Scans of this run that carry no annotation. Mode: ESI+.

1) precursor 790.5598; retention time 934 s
strong (>30%): 747.5779 506.2766 441.1954 264.2792
medium (5-30%): 605.6467 610.5675 262.1467 746.9265 649.5053 443.2671 508.2760 343.3579 773.9484 227.2223

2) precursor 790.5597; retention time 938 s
strong (>30%): 506.3608 747.1833 747.6870 441.1906
medium (5-30%): 628.4514 262.3289 610.4477 605.6521 343.3017 649.4462 772.8536 264.3174 484.3499 534.3807

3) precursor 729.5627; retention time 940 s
strong (>30%): 390.3399 391.2987
medium (5-30%): 340.3286 711.5748
weak (<5%): 661.5941

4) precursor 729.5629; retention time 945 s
strong (>30%): 391.3250 390.3338
medium (5-30%): 561.3184 686.7695

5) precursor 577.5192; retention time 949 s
strong (>30%): 265.1551 247.1267
medium (5-30%): 239.0314 313.2197 321.1973 503.4767 264.2140 149.0246 135.0095 163.1214 151.1258 164.9993 558.4727 137.0473

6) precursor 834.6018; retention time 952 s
strong (>30%): 747.4828 774.4016
medium (5-30%): 775.4162 550.2955 650.4882
weak (<5%): 524.3859 506.3878

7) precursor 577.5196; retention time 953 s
strong (>30%): 265.1364 238.9974 313.1722
medium (5-30%): 247.2063 321.2503 503.3958 264.2234 135.0744 149.0469 163.0189 151.0937 558.5748 165.1653 559.5193

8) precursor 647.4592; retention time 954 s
strong (>30%): 441.1758 591.3033
medium (5-30%): 385.1859 628.4914 347.0908 329.1277 291.0404
weak (<5%): 535.2795 629.4741 234.9635

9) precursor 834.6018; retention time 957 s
strong (>30%): 747.4926 774.3524
medium (5-30%): 775.3625 550.3419 650.4672 524.3489
weak (<5%): 773.4047 506.3460

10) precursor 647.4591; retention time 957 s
strong (>30%): 441.2338 591.3456
medium (5-30%): 385.1620 347.0992 628.4426 329.1449 629.4155 291.0575
weak (<5%): 535.4188 479.2022

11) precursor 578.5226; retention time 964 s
strong (>30%): 265.1658 266.2104 239.0583
medium (5-30%): 247.1698 313.2439 314.3203 248.1407 240.2082 504.4639 135.1175 321.2741 149.1379 151.0422 337.3827

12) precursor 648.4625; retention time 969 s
strong (>30%): 441.1996 591.3547
medium (5-30%): 442.2456 385.1722 592.3652 347.1123 329.1519 291.0629 386.1837
weak (<5%): 535.2957 479.2003 234.9835 423.1598 348.1238

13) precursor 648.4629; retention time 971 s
strong (>30%): 441.2486 591.3816
medium (5-30%): 442.2318 385.1804 592.3704 347.1122 329.1428 291.0845
weak (<5%): 386.1630 535.3033 479.1859

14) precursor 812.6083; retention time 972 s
strong (>30%): 183.9993 207.8726
medium (5-30%): 725.3907 185.0262 605.6038 714.5607 627.5417 186.0004 631.4789 311.2636 754.4785
weak (<5%): 632.5638 528.2535

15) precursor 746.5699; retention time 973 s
strong (>30%): 183.9845 605.5377
medium (5-30%): 463.3510 690.4963 504.5067 309.3166 489.4998 606.0410
weak (<5%): 703.5455

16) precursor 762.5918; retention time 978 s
strong (>30%): 183.9592
medium (5-30%): 184.9967 186.0718

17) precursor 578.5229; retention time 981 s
strong (>30%): 265.1806 266.1865 239.0376
medium (5-30%): 247.2063 313.1958 314.2438 504.5231 149.0137 321.2135 248.1491 240.1723 135.0083 322.2538 151.0519

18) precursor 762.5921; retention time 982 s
strong (>30%): 183.9493
medium (5-30%): 184.9648 186.0590

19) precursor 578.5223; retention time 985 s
strong (>30%): 265.1843 266.1684 239.0498
medium (5-30%): 247.1792 313.1953 321.2411 314.2216 134.9833 149.0040 240.1255 248.1934 504.4007 151.0990 163.0522

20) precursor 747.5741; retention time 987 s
strong (>30%): 606.5874 463.4260
medium (5-30%): 701.1809 729.9585 464.2727

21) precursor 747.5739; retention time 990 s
strong (>30%): 606.5429 463.2931
medium (5-30%): 183.9527 729.7706 465.4034 705.2273 464.3076 682.8638
weak (<5%): 641.5455 583.7273 257.1818

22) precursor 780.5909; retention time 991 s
strong (>30%): 264.2778 392.3470 600.4305
medium (5-30%): 721.5488 737.4987 252.1385 354.2295 389.4048 311.1345 762.9515 736.6364
weak (<5%): 525.5455

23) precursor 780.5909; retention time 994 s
strong (>30%): 524.3174 392.1843 600.7567 721.9493
medium (5-30%): 364.3628 721.2728 426.9091 618.5455 294.3636

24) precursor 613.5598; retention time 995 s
strong (>30%): 596.3965 578.4221 264.2068 313.2791 340.3192 314.2219 339.1880
medium (5-30%): 595.4495 357.0924 357.9780 307.3293 446.2270 366.1868
weak (<5%): 311.3237

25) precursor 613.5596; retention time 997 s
strong (>30%): 596.4435 578.4350 264.2119 314.2059 340.3742 339.1721 313.1865
medium (5-30%): 595.6371 357.9429 356.2041 356.9967
weak (<5%): 283.1740 577.5477

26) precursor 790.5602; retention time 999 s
strong (>30%): 506.3365 441.2299 747.5782
medium (5-30%): 508.2812 605.4458 443.1727
weak (<5%): 484.5487 534.4504 463.2173

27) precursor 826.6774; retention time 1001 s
strong (>30%): 488.3824 783.6237 664.5509 780.4901 819.6764 351.4059 808.1348 758.3143
medium (5-30%): 712.5455

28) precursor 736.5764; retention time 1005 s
strong (>30%): 183.9712
medium (5-30%): 184.9849 186.0452

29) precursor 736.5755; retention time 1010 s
strong (>30%): 183.9655
medium (5-30%): 184.9813 185.9984

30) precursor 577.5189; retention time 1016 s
strong (>30%): 265.1779 313.2071
medium (5-30%): 247.1644 239.0325 264.2049 558.4013 292.2608 321.3372 135.1049 148.9792 151.1076 165.1532 559.5156 163.1268

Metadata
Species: Mus musculus
Mass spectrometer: LTQ-FT Thermo Scientific
Genotype: wild type
Treatment: fed high-fat diet
Material: hepatocyte lipid droplets
Method: TG positive mode LC-MS, LTQ ion trap
Title: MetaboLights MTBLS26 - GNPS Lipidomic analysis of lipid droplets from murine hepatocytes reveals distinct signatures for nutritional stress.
